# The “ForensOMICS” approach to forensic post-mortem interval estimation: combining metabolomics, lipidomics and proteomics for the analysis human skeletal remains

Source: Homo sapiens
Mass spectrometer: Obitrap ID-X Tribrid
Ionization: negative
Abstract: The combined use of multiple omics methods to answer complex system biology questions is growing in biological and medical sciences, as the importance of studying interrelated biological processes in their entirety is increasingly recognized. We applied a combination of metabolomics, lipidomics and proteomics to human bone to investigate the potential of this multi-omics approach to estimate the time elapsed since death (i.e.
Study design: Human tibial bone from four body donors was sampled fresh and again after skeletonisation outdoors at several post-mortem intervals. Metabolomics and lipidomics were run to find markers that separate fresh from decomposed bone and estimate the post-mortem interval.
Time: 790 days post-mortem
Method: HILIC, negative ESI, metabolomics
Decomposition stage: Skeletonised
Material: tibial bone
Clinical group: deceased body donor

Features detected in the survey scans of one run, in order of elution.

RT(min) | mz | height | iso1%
3.89 | 398.305 | 3.8e4 | -
3.90 | 473.253 | 3.9e4 | -
3.90 | 446.234 | 3.7e4 | -
3.90 | 570.241 | 2.5e4 | -
3.92 | 385.358 | 1.2e5 | -
3.92 | 568.401 | 1.2e5 | 34
3.92 | 442.240 | 1.1e5 | 26
3.92 | 682.487 | 7.7e4 | 39
3.92 | 625.151 | 3.0e4 | -
3.92 | 603.497 | 2.7e4 | -
3.92 | 788.667 | 2.4e4 | -
3.93 | 519.326 | 7.6e4 | -
3.93 | 368.258 | 6.9e4 | 35
3.93 | 468.329 | 5.7e4 | 30
3.93 | 452.342 | 5.4e4 | 28
3.94 | 441.357 | 1.1e5 | -
3.94 | 587.313 | 5.0e4 | -
3.94 | 655.300 | 3.3e4 | -
3.94 | 723.288 | 2.6e4 | -
3.94 | 732.329 | 2.4e4 | -
3.96 | 595.492 | 3.8e4 | 50
3.97 | 394.273 | 3.7e4 | -
3.97 | 442.360 | 3.5e4 | -
4.00 | 383.145 | 3.3e4 | -
4.01 | 560.502 | 2.6e4 | -
4.02 | 604.459 | 3.5e4 | 47
4.04 | 494.310 | 3.0e4 | -
4.05 | 477.320 | 9.9e4 | 30
4.05 | 467.291 | 3.5e4 | 46
4.08 | 459.325 | 7.0e4 | 37
4.08 | 647.484 | 4.3e4 | -
4.08 | 742.545 | 4.0e4 | 44
4.09 | 794.506 | 5.8e4 | 55
4.10 | 577.481 | 1.3e5 | -
4.12 | 864.160 | 2.6e4 | -
4.13 | 581.503 | 4.9e4 | -
4.13 | 578.485 | 6.0e4 | -
4.13 | 567.497 | 2.8e4 | -
4.13 | 457.286 | 2.7e4 | -
4.14 | 707.471 | 2.9e4 | 49
4.15 | 556.878 | 3.1e4 | -
4.16 | 730.826 | 2.9e4 | -
4.17 | 479.372 | 2.9e4 | 50
4.18 | 1021.688 | 4.0e4 | 69
4.18 | 505.331 | 2.9e4 | -
4.18 | 691.501 | 2.8e4 | 57
4.20 | 573.450 | 1.2e5 | 50
4.22 | 871.180 | 8.1e4 | 82
4.22 | 439.414 | 5.5e4 | 36
4.22 | 842.204 | 4.0e4 | 65
4.22 | 799.161 | 3.0e4 | -
4.23 | 495.367 | 4.6e4 | 32
4.23 | 411.219 | 2.3e4 | -
4.24 | 798.161 | 7.2e4 | -
4.24 | 387.095 | 6.8e4 | 24
4.24 | 664.561 | 4.2e4 | 52
4.24 | 778.512 | 3.0e4 | -
4.27 | 376.902 | 2.5e4 | -
4.28 | 605.512 | 2.8e4 | -
4.30 | 509.455 | 8.8e4 | 43
4.30 | 1068.187 | 3.5e4 | 77
4.30 | 970.199 | 3.4e4 | 95
4.30 | 943.181 | 2.9e4 | 75
4.32 | 717.516 | 4.6e4 | 48
4.32 | 1067.187 | 3.1e4 | -
4.33 | 1021.195 | 2.9e4 | -
4.35 | 361.124 | 4.7e4 | -
4.38 | 377.243 | 2.3e4 | -
4.40 | 991.774 | 2.9e4 | -
4.42 | 401.923 | 3.3e4 | -
4.43 | 459.325 | 8.4e4 | 35
4.46 | 472.238 | 2.5e4 | -
4.47 | 397.367 | 1.3e5 | -
4.47 | 514.967 | 5.2e4 | -
4.47 | 377.294 | 4.4e4 | -
4.47 | 1067.187 | 2.5e4 | 102
4.47 | 516.964 | 2.4e4 | -
4.48 | 512.969 | 5.3e4 | -
4.49 | 955.208 | 4.9e4 | 52
4.49 | 522.998 | 2.9e4 | -
4.50 | 724.809 | 3.8e4 | -
4.50 | 1033.785 | 3.5e4 | -
4.50 | 1144.185 | 2.7e4 | -
4.52 | 536.503 | 8.8e4 | 42
4.52 | 953.210 | 7.0e4 | 68
4.52 | 1029.207 | 5.8e4 | 87
4.52 | 380.861 | 2.9e4 | -
4.52 | 555.403 | 2.4e4 | -
4.53 | 398.370 | 3.4e4 | -
4.57 | 584.522 | 3.6e4 | -
4.58 | 785.473 | 4.7e4 | 45
4.58 | 724.870 | 2.4e4 | -
4.59 | 913.785 | 5.1e4 | -
4.59 | 549.450 | 3.4e4 | -
4.59 | 570.337 | 2.9e4 | -
4.59 | 645.510 | 2.8e4 | -
4.60 | 717.487 | 7.8e4 | 38
4.60 | 1135.703 | 5.8e4 | 67
4.60 | 593.403 | 5.0e4 | 50
4.60 | 644.508 | 2.6e4 | -
4.61 | 617.489 | 4.1e4 | 58
4.61 | 853.461 | 2.6e4 | -
4.66 | 619.307 | 7.4e4 | 43
4.66 | 580.528 | 5.4e4 | -
4.66 | 522.320 | 5.3e4 | -
4.66 | 561.486 | 3.1e4 | -
4.66 | 447.254 | 2.5e4 | -
4.66 | 1035.701 | 2.4e4 | -
4.67 | 446.261 | 2.6e4 | -
4.69 | 382.309 | 1.3e5 | -
4.71 | 445.305 | 2.3e4 | -
4.72 | 383.313 | 4.2e4 | -
4.72 | 764.563 | 3.0e4 | -
4.73 | 575.466 | 9.6e4 | 45
4.73 | 705.516 | 3.1e4 | -
4.75 | 461.304 | 7.2e4 | 32
4.75 | 587.381 | 4.0e4 | 43
4.75 | 666.456 | 2.4e4 | -
4.77 | 597.410 | 1.2e5 | 39
4.77 | 614.399 | 8.3e4 | 42
4.78 | 711.387 | 5.3e4 | 49
4.78 | 1119.710 | 3.8e4 | 63
4.79 | 606.414 | 2.4e4 | -
4.80 | 795.500 | 3.9e4 | 36
4.82 | 871.651 | 4.6e4 | 53
4.83 | 678.813 | 2.5e4 | -
4.88 | 497.338 | 1.2e5 | 29
4.89 | 524.357 | 1.1e5 | 41
4.89 | 621.344 | 1.0e5 | 52
4.90 | 575.354 | 3.2e4 | 55
4.91 | 735.527 | 2.6e4 | -
4.92 | 396.289 | 5.9e4 | 28
4.92 | 607.528 | 3.7e4 | -
4.92 | 505.331 | 3.0e4 | -
4.93 | 637.430 | 3.1e4 | -
4.96 | 491.248 | 4.3e4 | -
4.99 | 607.419 | 4.2e4 | 52
5.01 | 549.450 | 5.7e4 | 34
5.03 | 761.542 | 4.4e4 | -
5.04 | 626.534 | 5.0e4 | -
5.04 | 616.505 | 4.5e4 | 36
5.06 | 643.524 | 2.9e4 | 49
5.07 | 411.382 | 4.1e4 | -
5.07 | 627.537 | 2.3e4 | -
5.09 | 621.471 | 4.9e4 | 36
5.10 | 676.477 | 1.1e5 | 50
5.12 | 579.497 | 4.0e4 | -
5.14 | 695.463 | 2.5e4 | -
5.16 | 917.223 | 4.2e4 | 86
5.17 | 945.198 | 1.0e5 | 82
5.17 | 872.179 | 7.2e4 | -
5.17 | 916.223 | 4.4e4 | -
5.20 | 948.198 | 3.7e4 | -
5.20 | 873.178 | 3.5e4 | -
5.23 | 1049.717 | 4.2e4 | 72
5.23 | 420.904 | 2.6e4 | -
5.24 | 535.383 | 2.9e4 | -
5.25 | 1039.689 | 2.7e4 | 68
5.27 | 1023.702 | 3.1e4 | 44
5.27 | 495.301 | 3.0e4 | -
5.27 | 1142.207 | 2.6e4 | 92
5.28 | 981.222 | 3.5e4 | 75
5.29 | 787.519 | 1.2e5 | 42
5.29 | 459.325 | 6.7e4 | 35
5.29 | 855.505 | 5.8e4 | 49
5.29 | 505.330 | 3.5e4 | 46
5.29 | 1044.217 | 2.6e4 | 93
5.30 | 1019.196 | 2.9e4 | -
5.30 | 1018.199 | 2.7e4 | -
5.30 | 1017.199 | 2.4e4 | -
5.31 | 873.666 | 4.4e4 | 80
5.31 | 923.493 | 3.4e4 | 37
5.31 | 659.507 | 3.3e4 | -
5.31 | 377.243 | 2.4e4 | -
5.33 | 598.458 | 5.6e4 | -
5.34 | 1179.731 | 4.9e4 | 87
5.35 | 777.529 | 2.5e4 | 65
5.35 | 624.453 | 2.4e4 | -
5.37 | 365.341 | 3.7e4 | -
5.37 | 810.519 | 3.3e4 | -
5.37 | 794.518 | 2.6e4 | 62
5.38 | 578.866 | 4.9e4 | -
5.38 | 623.449 | 4.6e4 | -
5.38 | 704.581 | 2.4e4 | -
5.39 | 1189.750 | 7.5e4 | 81
5.39 | 621.434 | 5.5e4 | 36
5.40 | 809.515 | 6.3e4 | -
5.40 | 767.499 | 3.5e4 | 33
5.43 | 1191.763 | 7.5e4 | -
5.43 | 881.520 | 5.6e4 | 55
5.44 | 813.534 | 1.1e5 | 43
5.44 | 1193.772 | 2.9e4 | -
5.44 | 949.507 | 2.8e4 | -
5.45 | 510.348 | 2.5e4 | -
5.46 | 535.373 | 6.5e4 | 42
5.46 | 1028.228 | 4.9e4 | 94
5.46 | 1027.228 | 4.6e4 | -
5.47 | 518.383 | 8.2e4 | -
5.47 | 1192.768 | 6.4e4 | -
5.47 | 632.359 | 5.2e4 | 42
